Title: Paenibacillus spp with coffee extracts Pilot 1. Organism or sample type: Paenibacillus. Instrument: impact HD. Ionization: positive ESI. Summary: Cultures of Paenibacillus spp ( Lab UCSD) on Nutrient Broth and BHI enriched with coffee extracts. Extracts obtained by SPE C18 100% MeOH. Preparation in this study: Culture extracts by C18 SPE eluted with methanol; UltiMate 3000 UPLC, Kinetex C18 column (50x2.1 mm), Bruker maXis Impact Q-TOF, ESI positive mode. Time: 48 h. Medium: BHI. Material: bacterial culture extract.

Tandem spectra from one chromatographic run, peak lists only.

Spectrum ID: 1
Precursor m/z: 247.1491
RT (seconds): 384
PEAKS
83.022,6;
107.026,15;
124.055,100;
125.062,5;
148.060,28;
165.088,5;
189.091,6

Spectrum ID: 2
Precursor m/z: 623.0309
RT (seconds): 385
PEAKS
331.942,14;
393.961,28;
413.969,18;
415.965,16;
455.981,21;
475.988,25;
477.984,49;
540.004,100;
558.015,38;
623.032,75

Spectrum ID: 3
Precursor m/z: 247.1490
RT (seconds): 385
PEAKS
107.027,12;
120.049,8;
124.056,100;
125.060,11;
148.060,12;
154.046,5;
165.088,9

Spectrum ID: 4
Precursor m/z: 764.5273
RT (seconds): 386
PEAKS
744.845,59;
745.183,50;
745.513,29;
745.849,20;
761.510,19;
761.761,29;
762.012,19;
762.262,12;
762.509,12;
764.525,100

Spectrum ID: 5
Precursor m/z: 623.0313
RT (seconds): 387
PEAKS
331.941,14;
393.961,22;
413.969,13;
415.965,14;
455.982,24;
475.987,23;
477.984,33;
540.002,100;
558.016,27;
623.032,81

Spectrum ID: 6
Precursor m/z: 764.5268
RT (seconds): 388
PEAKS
744.845,55;
745.180,65;
745.515,36;
745.848,25;
761.512,14;
761.759,28;
762.012,22;
762.263,23;
762.768,8;
764.526,100

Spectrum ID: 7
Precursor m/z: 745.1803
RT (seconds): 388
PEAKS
194.980,2;
389.241,1;
447.284,1;
525.346,1;
724.981,2;
725.236,2;
725.484,3;
725.735,1;
725.827,1;
745.179,100

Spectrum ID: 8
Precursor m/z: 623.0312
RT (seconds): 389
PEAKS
351.948,10;
393.961,26;
413.968,19;
415.961,13;
455.983,18;
475.987,22;
477.985,35;
540.003,100;
558.014,27;
623.032,80

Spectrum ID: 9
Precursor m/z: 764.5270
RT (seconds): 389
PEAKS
744.845,69;
745.180,81;
745.513,30;
745.846,17;
761.508,22;
761.762,27;
762.010,28;
762.261,15;
762.512,12;
764.526,100

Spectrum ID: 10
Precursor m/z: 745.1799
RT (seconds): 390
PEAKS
194.983,2;
438.278,1;
467.303,1;
724.984,2;
725.235,3;
725.494,3;
725.734,1;
725.828,2;
725.997,1;
745.180,100

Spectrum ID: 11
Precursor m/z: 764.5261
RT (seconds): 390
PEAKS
744.845,70;
745.179,85;
745.516,52;
745.847,18;
761.511,29;
761.760,37;
762.011,39;
762.264,21;
762.511,14;
764.526,100

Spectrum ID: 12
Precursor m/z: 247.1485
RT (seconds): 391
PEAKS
83.022,4;
86.059,4;
107.027,6;
124.056,100;
125.058,12;
148.059,29;
154.047,5;
165.087,9

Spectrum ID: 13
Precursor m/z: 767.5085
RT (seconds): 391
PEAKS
744.845,68;
745.180,85;
745.514,67;
745.851,24;
763.859,16;
764.191,83;
764.526,100;
764.860,82;
765.193,37;
765.531,18

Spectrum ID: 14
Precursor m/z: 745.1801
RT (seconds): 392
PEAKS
194.982,1;
409.260,1;
438.277,1;
447.290,1;
467.305,1;
724.984,2;
725.494,4;
725.736,1;
725.833,1;
745.179,100

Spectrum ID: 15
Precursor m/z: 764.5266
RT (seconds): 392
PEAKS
744.844,54;
745.179,77;
745.515,38;
745.848,19;
761.510,22;
761.764,29;
762.010,23;
762.261,24;
762.517,11;
764.527,100

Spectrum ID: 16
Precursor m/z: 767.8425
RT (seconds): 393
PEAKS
744.844,63;
745.180,93;
745.514,47;
745.848,29;
746.177,10;
764.192,57;
764.527,100;
764.863,78;
765.196,41;
765.526,19

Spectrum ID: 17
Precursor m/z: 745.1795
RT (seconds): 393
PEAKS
194.980,2;
351.215,1;
409.256,1;
447.284,1;
525.348,1;
724.991,1;
725.228,1;
725.491,3;
725.831,1;
745.179,100

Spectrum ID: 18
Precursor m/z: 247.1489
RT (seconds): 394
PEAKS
86.060,5;
107.027,12;
120.052,7;
124.056,100;
148.060,31

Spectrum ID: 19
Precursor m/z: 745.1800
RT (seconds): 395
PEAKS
380.234,1;
409.259,1;
438.280,1;
496.325,1;
724.979,1;
725.238,1;
725.490,2;
725.734,1;
725.829,1;
745.179,100

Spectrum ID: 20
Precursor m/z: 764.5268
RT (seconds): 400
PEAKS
744.844,51;
745.179,58;
745.513,36;
745.848,16;
746.182,9;
761.512,11;
761.762,24;
762.013,19;
762.264,14;
764.527,100

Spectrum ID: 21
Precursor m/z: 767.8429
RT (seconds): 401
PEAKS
744.846,61;
745.180,68;
745.513,41;
745.846,20;
746.179,9;
764.193,57;
764.526,100;
764.861,78;
765.196,36;
765.525,16

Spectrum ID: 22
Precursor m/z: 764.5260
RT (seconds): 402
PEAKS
744.845,51;
745.179,57;
745.513,38;
745.846,16;
761.510,13;
761.759,21;
762.012,18;
762.260,13;
762.510,10;
764.526,100

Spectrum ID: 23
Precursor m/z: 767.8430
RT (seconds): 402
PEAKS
744.844,58;
745.177,63;
745.513,44;
745.848,20;
746.182,9;
764.192,57;
764.526,100;
764.862,77;
765.196,37;
765.527,19

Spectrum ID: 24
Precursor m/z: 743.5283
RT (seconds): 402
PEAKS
194.979,32;
724.986,33;
725.236,74;
725.485,58;
725.739,44;
739.751,46;
739.998,100;
740.245,55;
740.495,49;
740.750,34

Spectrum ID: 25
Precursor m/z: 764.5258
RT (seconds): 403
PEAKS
744.844,54;
745.180,60;
745.513,32;
745.849,16;
746.180,8;
761.507,14;
761.762,21;
762.011,18;
762.259,11;
764.527,100

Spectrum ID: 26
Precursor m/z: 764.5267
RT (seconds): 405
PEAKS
744.845,49;
745.179,54;
745.514,34;
745.849,15;
761.508,13;
761.760,17;
762.011,14;
762.264,12;
762.511,8;
764.528,100

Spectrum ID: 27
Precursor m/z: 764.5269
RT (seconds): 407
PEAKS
744.844,45;
745.180,48;
745.515,30;
745.847,13;
746.184,6;
761.515,8;
761.763,14;
762.011,11;
762.260,8;
764.526,100

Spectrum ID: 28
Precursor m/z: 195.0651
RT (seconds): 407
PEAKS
70.026,2;
83.024,12;
98.024,3;
109.008,6;
110.038,23;
111.039,2;
123.013,14;
138.037,100;
139.037,2;
195.065,33

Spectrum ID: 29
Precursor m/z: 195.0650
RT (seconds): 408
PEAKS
69.004,2;
70.024,3;
83.023,7;
98.027,2;
109.008,5;
110.039,25;
123.012,18;
138.037,100;
139.040,5;
195.064,34

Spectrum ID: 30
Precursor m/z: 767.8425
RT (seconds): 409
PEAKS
744.843,45;
745.179,49;
745.514,40;
745.848,15;
764.192,63;
764.526,100;
764.861,75;
765.195,37;
765.264,7;
765.526,18

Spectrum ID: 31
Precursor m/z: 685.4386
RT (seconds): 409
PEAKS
158.939,1;
230.094,2;
421.125,3;
519.253,3;
681.464,1;
681.807,2;
682.142,1;
682.465,3;
683.441,2;
685.437,100

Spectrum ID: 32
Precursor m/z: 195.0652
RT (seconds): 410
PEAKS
83.023,10;
98.025,3;
109.007,7;
110.038,26;
123.012,19;
138.037,100;
139.036,4;
154.046,5;
195.065,39

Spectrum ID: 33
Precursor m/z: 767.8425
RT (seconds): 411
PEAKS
744.846,45;
745.180,58;
745.514,34;
745.849,16;
746.182,7;
764.193,58;
764.527,100;
764.862,83;
765.196,38;
765.529,20

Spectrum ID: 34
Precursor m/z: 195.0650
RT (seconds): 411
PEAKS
83.023,5;
98.026,4;
109.006,4;
110.038,23;
123.012,13;
138.037,100;
139.040,3;
154.048,3;
195.065,21

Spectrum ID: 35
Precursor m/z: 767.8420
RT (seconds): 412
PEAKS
744.846,42;
745.179,48;
745.514,31;
745.847,15;
746.182,8;
764.192,61;
764.527,100;
764.862,79;
765.196,38;
765.527,19

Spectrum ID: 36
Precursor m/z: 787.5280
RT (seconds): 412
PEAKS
744.846,31;
745.179,43;
745.511,24;
764.191,85;
764.527,100;
764.861,64;
765.195,33;
783.873,30;
784.211,28;
787.529,52

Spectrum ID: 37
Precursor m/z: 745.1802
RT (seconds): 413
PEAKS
117.058,1;
186.100,1;
409.258,1;
438.280,1;
447.284,1;
496.323,1;
724.983,1;
725.236,1;
725.488,1;
745.180,100

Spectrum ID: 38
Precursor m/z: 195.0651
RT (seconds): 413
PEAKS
83.023,5;
98.024,3;
109.007,5;
110.039,27;
123.011,16;
138.037,100;
139.040,2;
151.071,2;
154.048,3;
195.064,33

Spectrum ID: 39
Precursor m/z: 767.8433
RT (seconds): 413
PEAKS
744.845,41;
745.180,43;
745.513,27;
745.847,15;
764.192,64;
764.528,100;
764.862,79;
765.197,36;
765.267,7;
765.529,18

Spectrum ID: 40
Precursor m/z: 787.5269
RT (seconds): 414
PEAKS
744.844,31;
745.181,39;
745.515,22;
764.192,83;
764.527,100;
764.860,58;
765.197,30;
783.874,36;
784.207,23;
787.531,45

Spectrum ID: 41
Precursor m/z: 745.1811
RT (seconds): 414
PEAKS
117.061,1;
186.099,1;
438.282,1;
467.305,1;
714.231,1;
724.991,1;
725.240,1;
725.490,1;
743.491,1;
745.180,100

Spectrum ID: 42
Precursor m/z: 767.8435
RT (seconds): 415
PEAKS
744.845,34;
745.179,41;
745.515,26;
745.850,15;
764.193,54;
764.527,100;
764.861,84;
765.196,38;
765.261,5;
765.526,19

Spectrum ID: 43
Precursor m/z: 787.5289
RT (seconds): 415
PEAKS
744.845,25;
745.180,30;
764.193,83;
764.527,100;
764.862,67;
765.196,27;
783.873,37;
784.209,30;
784.543,17;
787.531,37

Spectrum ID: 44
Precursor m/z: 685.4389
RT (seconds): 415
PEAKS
163.982,2;
214.950,2;
228.965,2;
243.117,3;
519.257,5;
681.799,4;
682.138,3;
682.471,3;
683.462,3;
685.436,100

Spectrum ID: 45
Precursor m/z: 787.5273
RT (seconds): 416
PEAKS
744.847,28;
745.181,31;
764.192,80;
764.527,100;
764.862,66;
765.198,28;
783.874,44;
784.209,38;
784.539,18;
787.530,48

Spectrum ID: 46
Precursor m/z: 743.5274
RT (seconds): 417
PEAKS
438.284,19;
724.986,23;
725.240,29;
725.490,42;
739.748,38;
740.000,100;
740.170,21;
740.248,81;
740.497,71;
740.750,36

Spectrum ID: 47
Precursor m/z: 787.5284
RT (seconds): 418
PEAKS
744.844,23;
745.180,26;
764.192,88;
764.527,100;
764.861,66;
765.194,31;
783.873,51;
784.210,36;
784.541,18;
787.530,41

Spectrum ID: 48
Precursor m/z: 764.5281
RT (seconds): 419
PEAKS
744.846,23;
745.179,29;
745.514,15;
745.847,7;
750.755,3;
761.511,3;
761.762,5;
762.013,5;
762.261,5;
764.528,100

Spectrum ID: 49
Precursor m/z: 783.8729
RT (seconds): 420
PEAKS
744.849,12;
763.521,13;
763.857,21;
764.192,100;
764.528,98;
764.861,65;
765.197,33;
765.262,10;
765.525,18;
783.874,76

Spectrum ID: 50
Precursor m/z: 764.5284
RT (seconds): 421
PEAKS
744.848,19;
745.182,20;
745.515,13;
745.852,6;
750.756,3;
761.509,2;
761.761,4;
762.012,5;
762.264,3;
764.528,100

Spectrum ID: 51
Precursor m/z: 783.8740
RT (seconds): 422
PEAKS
744.846,8;
763.526,9;
763.856,16;
764.193,92;
764.528,100;
764.863,53;
765.196,23;
765.263,8;
765.525,17;
783.875,70

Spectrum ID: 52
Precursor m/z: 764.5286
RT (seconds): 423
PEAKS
744.845,18;
745.180,18;
745.514,11;
745.850,6;
750.754,3;
761.762,4;
762.010,4;
762.261,3;
762.509,3;
764.527,100

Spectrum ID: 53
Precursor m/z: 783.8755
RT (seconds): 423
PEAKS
739.745,8;
763.516,11;
763.854,14;
764.193,100;
764.528,97;
764.862,61;
765.198,32;
765.524,19;
780.199,7;
783.874,83

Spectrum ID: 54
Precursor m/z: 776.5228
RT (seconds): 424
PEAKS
745.179,27;
745.515,34;
745.842,16;
746.180,13;
754.845,13;
773.522,40;
773.858,41;
774.191,29;
774.525,26;
776.524,100

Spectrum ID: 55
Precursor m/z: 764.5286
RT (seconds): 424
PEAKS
744.846,13;
745.180,15;
745.516,9;
745.847,5;
750.759,3;
761.510,2;
761.762,3;
762.014,3;
762.261,2;
764.528,100

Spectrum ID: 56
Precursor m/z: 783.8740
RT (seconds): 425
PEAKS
763.519,11;
763.857,13;
764.195,97;
764.528,100;
764.862,66;
765.197,34;
765.264,11;
765.527,20;
765.763,8;
783.875,97

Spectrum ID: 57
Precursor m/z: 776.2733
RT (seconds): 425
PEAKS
739.748,22;
739.997,16;
745.177,46;
745.518,47;
745.847,30;
773.522,50;
773.858,56;
774.196,45;
774.528,25;
776.273,100

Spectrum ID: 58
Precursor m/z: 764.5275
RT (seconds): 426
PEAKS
744.844,10;
745.181,12;
745.515,7;
745.848,3;
750.757,2;
751.006,2;
761.760,3;
762.009,3;
762.258,2;
764.527,100

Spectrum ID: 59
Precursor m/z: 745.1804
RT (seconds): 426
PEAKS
380.239,1;
409.257,1;
467.301,1;
496.327,1;
725.490,1;
728.736,1;
728.996,1;
729.242,1;
743.499,2;
745.179,100

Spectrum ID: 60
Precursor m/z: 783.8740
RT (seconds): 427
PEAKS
763.520,9;
763.858,8;
764.192,92;
764.527,100;
764.862,63;
765.196,31;
765.259,9;
765.521,22;
780.208,6;
783.876,93

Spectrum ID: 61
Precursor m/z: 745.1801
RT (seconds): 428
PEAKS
117.059,1;
438.282,1;
725.235,1;
725.492,1;
728.739,1;
728.995,2;
729.231,2;
743.250,1;
743.494,1;
745.180,100

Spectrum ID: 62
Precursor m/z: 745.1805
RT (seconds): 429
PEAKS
409.260,1;
725.239,1;
725.488,2;
728.492,1;
728.743,1;
728.986,2;
729.489,2;
743.247,2;
743.498,3;
745.180,100

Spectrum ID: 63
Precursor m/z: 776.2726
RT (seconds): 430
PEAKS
739.749,12;
744.843,12;
745.182,25;
745.513,21;
745.846,12;
773.523,45;
773.863,46;
774.193,40;
774.526,21;
776.272,100

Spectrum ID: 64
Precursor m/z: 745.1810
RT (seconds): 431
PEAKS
438.280,1;
700.481,2;
725.492,1;
728.489,1;
728.746,2;
728.994,2;
729.236,3;
743.252,2;
743.497,3;
745.181,100

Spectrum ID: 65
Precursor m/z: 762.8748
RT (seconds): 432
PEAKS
117.058,23;
438.280,22;
467.303,23;
496.325,21;
739.742,22;
744.847,100;
745.181,93;
745.517,64;
745.847,20;
750.756,25

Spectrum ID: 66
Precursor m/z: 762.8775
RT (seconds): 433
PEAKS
186.101,27;
409.258,26;
438.280,23;
467.305,26;
496.326,27;
740.001,27;
744.844,84;
745.180,100;
745.513,56;
751.002,23

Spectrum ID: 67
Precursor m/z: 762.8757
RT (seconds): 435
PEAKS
117.060,34;
389.245,32;
409.261,40;
467.303,35;
496.323,35;
737.506,39;
744.847,98;
745.181,100;
745.521,77;
750.755,38

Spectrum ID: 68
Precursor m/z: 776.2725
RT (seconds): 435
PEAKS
739.746,14;
740.002,11;
745.512,13;
745.852,8;
754.513,11;
773.524,55;
773.857,62;
774.194,54;
774.521,25;
776.271,100

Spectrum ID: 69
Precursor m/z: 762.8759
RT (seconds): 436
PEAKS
175.108,35;
409.258,40;
438.283,37;
496.327,34;
525.347,38;
739.997,40;
744.844,100;
745.180,70;
745.511,60;
759.513,46

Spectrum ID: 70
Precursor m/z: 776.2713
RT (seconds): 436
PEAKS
739.495,10;
739.744,13;
739.994,13;
740.248,11;
754.510,9;
773.526,54;
773.858,68;
774.196,45;
774.527,30;
776.270,100

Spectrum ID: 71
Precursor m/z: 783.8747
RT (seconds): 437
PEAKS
763.859,4;
764.194,72;
764.528,76;
764.863,49;
765.017,5;
765.196,23;
765.263,7;
765.525,15;
765.766,4;
783.876,100

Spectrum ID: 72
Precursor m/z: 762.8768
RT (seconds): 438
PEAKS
389.240,52;
409.257,48;
438.282,54;
496.324,68;
505.332,51;
739.998,47;
744.847,100;
745.178,96;
745.516,58;
759.519,59

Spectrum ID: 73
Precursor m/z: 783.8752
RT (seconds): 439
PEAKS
740.000,4;
764.193,67;
764.527,81;
764.862,50;
765.012,5;
765.196,25;
765.263,8;
765.524,14;
765.765,5;
783.874,100

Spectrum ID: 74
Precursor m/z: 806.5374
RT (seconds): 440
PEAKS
764.194,58;
764.524,66;
764.862,42;
765.194,22;
765.518,20;
783.540,93;
783.875,100;
784.210,68;
784.542,32;
802.885,20

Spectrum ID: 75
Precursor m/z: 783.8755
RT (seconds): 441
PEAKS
764.193,58;
764.528,67;
764.862,42;
765.016,4;
765.196,19;
765.265,7;
765.525,14;
765.767,4;
780.533,3;
783.875,100

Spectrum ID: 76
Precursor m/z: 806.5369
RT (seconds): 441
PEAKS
764.192,56;
764.527,66;
764.860,38;
765.196,22;
765.522,20;
783.540,93;
783.873,100;
784.209,70;
784.545,38;
802.889,20

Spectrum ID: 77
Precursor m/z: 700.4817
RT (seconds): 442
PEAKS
157.095,3;
215.147,2;
240.948,5;
553.392,2;
684.958,2;
697.212,3;
697.451,4;
697.704,2;
698.979,3;
700.479,100

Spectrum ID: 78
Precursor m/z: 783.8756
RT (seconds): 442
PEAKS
764.193,58;
764.528,67;
764.862,42;
765.014,4;
765.196,20;
765.265,5;
765.528,11;
765.767,5;
780.276,3;
783.876,100

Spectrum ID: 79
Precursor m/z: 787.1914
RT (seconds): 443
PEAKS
764.194,63;
764.529,76;
764.862,51;
765.198,26;
765.531,11;
783.541,73;
783.875,100;
784.211,76;
784.545,38;
784.879,14

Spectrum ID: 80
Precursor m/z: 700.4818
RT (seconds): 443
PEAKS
163.984,2;
214.944,2;
228.967,3;
254.966,3;
684.948,3;
685.207,2;
685.464,2;
697.702,3;
698.480,3;
700.481,100

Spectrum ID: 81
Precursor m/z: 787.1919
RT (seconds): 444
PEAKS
764.195,62;
764.529,72;
764.863,50;
765.198,24;
765.531,11;
783.541,76;
783.876,100;
784.212,74;
784.545,37;
784.879,16

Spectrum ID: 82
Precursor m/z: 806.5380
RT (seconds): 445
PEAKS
764.193,50;
764.529,50;
764.862,37;
783.205,24;
783.540,97;
783.875,100;
784.211,66;
784.544,30;
802.886,23;
803.221,22

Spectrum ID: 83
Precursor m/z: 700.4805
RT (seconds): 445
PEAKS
104.959,2;
157.097,4;
214.948,2;
685.458,2;
696.977,1;
697.156,2;
697.459,3;
697.705,1;
698.487,3;
700.480,100

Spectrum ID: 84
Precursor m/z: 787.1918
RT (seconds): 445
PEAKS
764.194,57;
764.529,64;
764.863,45;
765.198,24;
765.530,11;
783.541,73;
783.876,100;
784.211,73;
784.545,37;
784.880,15

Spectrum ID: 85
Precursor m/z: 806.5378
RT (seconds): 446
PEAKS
764.192,50;
764.526,54;
764.861,35;
783.205,21;
783.540,91;
783.876,100;
784.210,63;
784.542,33;
802.886,29;
803.220,29

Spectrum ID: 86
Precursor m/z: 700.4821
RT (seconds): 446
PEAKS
172.954,2;
240.947,3;
254.967,3;
663.437,2;
684.959,2;
685.204,4;
685.462,2;
697.209,2;
698.489,4;
700.482,100

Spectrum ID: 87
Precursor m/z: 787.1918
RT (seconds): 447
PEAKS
764.194,52;
764.528,61;
764.863,42;
765.198,20;
765.529,8;
783.541,75;
783.877,100;
784.211,73;
784.546,36;
784.879,17

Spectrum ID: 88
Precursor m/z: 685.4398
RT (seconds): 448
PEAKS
172.953,1;
176.044,1;
186.974,1;
240.949,1;
281.037,1;
355.063,2;
519.255,1;
682.133,1;
683.449,1;
685.439,100

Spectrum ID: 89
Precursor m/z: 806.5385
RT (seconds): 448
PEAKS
764.195,38;
764.529,50;
764.865,29;
783.201,25;
783.541,88;
783.875,100;
784.210,63;
784.547,30;
802.890,29;
803.223,29

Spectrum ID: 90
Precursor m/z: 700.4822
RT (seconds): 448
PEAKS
163.983,2;
172.956,2;
214.945,2;
228.966,3;
240.951,3;
685.212,3;
697.384,2;
697.457,3;
698.486,6;
700.480,100

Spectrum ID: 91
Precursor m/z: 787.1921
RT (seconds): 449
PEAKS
764.195,50;
764.529,55;
764.864,38;
765.198,18;
765.531,8;
783.542,71;
783.877,100;
784.212,73;
784.545,37;
784.880,14

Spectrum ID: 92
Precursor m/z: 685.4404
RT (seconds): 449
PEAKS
172.956,1;
186.972,1;
214.947,1;
228.963,1;
254.964,1;
299.052,1;
519.251,2;
682.481,1;
683.435,1;
685.439,100

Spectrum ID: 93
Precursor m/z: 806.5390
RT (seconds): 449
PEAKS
764.194,35;
764.528,38;
764.865,29;
783.542,100;
783.876,97;
784.210,70;
784.547,34;
802.889,29;
803.225,38;
803.556,26

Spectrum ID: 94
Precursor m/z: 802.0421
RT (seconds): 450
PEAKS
783.202,17;
783.543,88;
783.878,100;
784.212,61;
784.545,21;
798.217,26;
798.550,66;
798.888,54;
799.220,23;
802.041,58

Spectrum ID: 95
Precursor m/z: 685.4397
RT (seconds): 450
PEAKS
172.957,1;
176.042,1;
186.974,1;
214.950,2;
254.969,1;
519.261,1;
520.261,1;
663.202,1;
683.452,1;
685.439,100

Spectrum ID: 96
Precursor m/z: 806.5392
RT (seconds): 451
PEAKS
764.193,32;
764.527,39;
764.863,27;
783.542,86;
783.877,100;
784.210,61;
784.544,30;
802.889,32;
803.225,40;
803.557,28

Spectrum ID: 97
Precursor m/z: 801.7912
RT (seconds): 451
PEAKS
783.203,20;
783.542,88;
783.875,100;
784.210,50;
784.545,21;
798.215,51;
798.551,78;
798.887,53;
799.220,26;
801.792,46

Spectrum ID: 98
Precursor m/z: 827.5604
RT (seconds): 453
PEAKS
764.193,65;
764.526,79;
764.861,53;
765.198,32;
783.540,64;
783.876,70;
784.208,48;
802.886,49;
803.221,53;
827.560,100

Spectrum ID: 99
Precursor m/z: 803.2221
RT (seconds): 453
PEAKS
764.193,13;
764.528,14;
782.870,14;
783.203,21;
783.540,99;
783.874,100;
784.209,65;
784.545,31;
801.541,27;
803.223,64

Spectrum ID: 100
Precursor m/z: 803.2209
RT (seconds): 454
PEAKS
765.516,11;
782.868,11;
783.205,19;
783.540,83;
783.874,100;
784.208,58;
784.544,30;
784.878,11;
801.538,27;
803.222,62

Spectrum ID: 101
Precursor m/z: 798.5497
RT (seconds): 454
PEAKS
754.260,18;
754.507,14;
765.260,13;
773.525,19;
773.860,30;
774.195,22;
779.533,13;
779.769,18;
780.024,14;
798.550,100

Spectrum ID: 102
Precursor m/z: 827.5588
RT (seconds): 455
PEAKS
764.190,71;
764.527,78;
764.860,72;
783.539,65;
783.874,82;
784.210,62;
802.887,62;
803.221,65;
803.556,43;
827.562,100

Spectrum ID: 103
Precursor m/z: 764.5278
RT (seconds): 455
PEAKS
186.100,1;
380.234,1;
389.241,1;
409.256,1;
438.280,1;
467.302,1;
496.326,1;
524.320,1;
525.344,1;
764.527,100

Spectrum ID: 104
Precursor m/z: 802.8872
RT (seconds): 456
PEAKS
765.262,11;
782.869,15;
783.199,17;
783.540,98;
783.876,100;
784.210,70;
784.546,36;
784.875,12;
799.218,18;
802.887,74

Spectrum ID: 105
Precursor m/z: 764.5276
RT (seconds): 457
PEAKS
157.077,1;
389.241,1;
409.258,1;
438.282,1;
467.301,1;
496.325,1;
583.392,1;
685.438,1;
743.998,1;
764.527,100

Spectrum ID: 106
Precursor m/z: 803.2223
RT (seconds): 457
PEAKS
782.867,12;
783.204,16;
783.540,92;
783.875,100;
784.209,60;
784.544,34;
784.878,10;
790.781,10;
801.539,20;
803.222,70

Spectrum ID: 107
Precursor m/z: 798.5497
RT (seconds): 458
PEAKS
754.258,12;
754.507,11;
773.861,21;
774.196,11;
779.776,16;
780.029,11;
780.273,11;
783.540,11;
783.873,11;
798.551,100

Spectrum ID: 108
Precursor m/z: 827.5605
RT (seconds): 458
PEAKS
764.193,47;
764.529,66;
764.861,45;
783.540,92;
783.874,93;
784.210,67;
802.888,81;
803.221,94;
803.558,60;
827.559,100

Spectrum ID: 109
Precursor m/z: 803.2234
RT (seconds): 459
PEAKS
782.868,9;
783.203,13;
783.541,89;
783.876,100;
784.210,62;
784.543,28;
784.880,12;
790.783,9;
801.539,18;
803.224,79

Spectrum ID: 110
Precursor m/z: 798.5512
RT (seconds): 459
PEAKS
754.260,12;
773.523,17;
773.860,14;
774.193,11;
779.526,10;
779.775,12;
780.030,14;
780.275,10;
783.538,11;
798.551,100

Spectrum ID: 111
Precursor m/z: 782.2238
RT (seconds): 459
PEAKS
764.193,94;
764.527,100;
764.863,57;
765.197,22;
765.517,26;
779.527,32;
779.777,46;
780.025,48;
780.275,32;
780.531,20

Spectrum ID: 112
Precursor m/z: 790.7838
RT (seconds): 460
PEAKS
754.254,4;
754.508,4;
764.192,38;
764.528,100;
764.862,79;
765.196,43;
765.530,19;
765.865,6;
788.530,5;
790.785,25

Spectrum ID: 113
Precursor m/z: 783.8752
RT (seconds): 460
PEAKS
764.194,13;
764.528,15;
764.861,9;
765.010,2;
765.195,4;
765.264,2;
765.522,4;
765.769,2;
780.275,3;
783.875,100

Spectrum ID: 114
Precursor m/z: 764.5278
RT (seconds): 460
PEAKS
186.101,1;
409.260,1;
438.282,1;
447.288,1;
467.304,1;
583.391,1;
685.435,1;
728.990,1;
761.506,1;
764.528,100

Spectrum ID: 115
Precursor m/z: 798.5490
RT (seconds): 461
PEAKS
754.259,12;
754.508,10;
773.523,11;
773.859,15;
774.194,12;
779.526,10;
779.777,14;
780.025,14;
780.275,14;
798.550,100

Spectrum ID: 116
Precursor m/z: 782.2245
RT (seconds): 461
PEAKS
764.194,90;
764.528,100;
764.862,55;
765.199,22;
765.519,24;
779.526,35;
779.774,59;
780.024,48;
780.274,45;
780.527,22

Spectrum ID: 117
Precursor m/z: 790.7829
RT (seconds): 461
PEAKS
754.258,6;
754.756,5;
764.192,36;
764.527,100;
764.862,80;
765.195,41;
765.528,20;
765.862,6;
788.529,5;
790.783,32

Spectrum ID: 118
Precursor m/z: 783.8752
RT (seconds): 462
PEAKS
764.194,12;
764.527,13;
764.863,8;
765.198,4;
765.264,2;
765.521,4;
765.768,2;
780.275,3;
780.526,2;
783.874,100
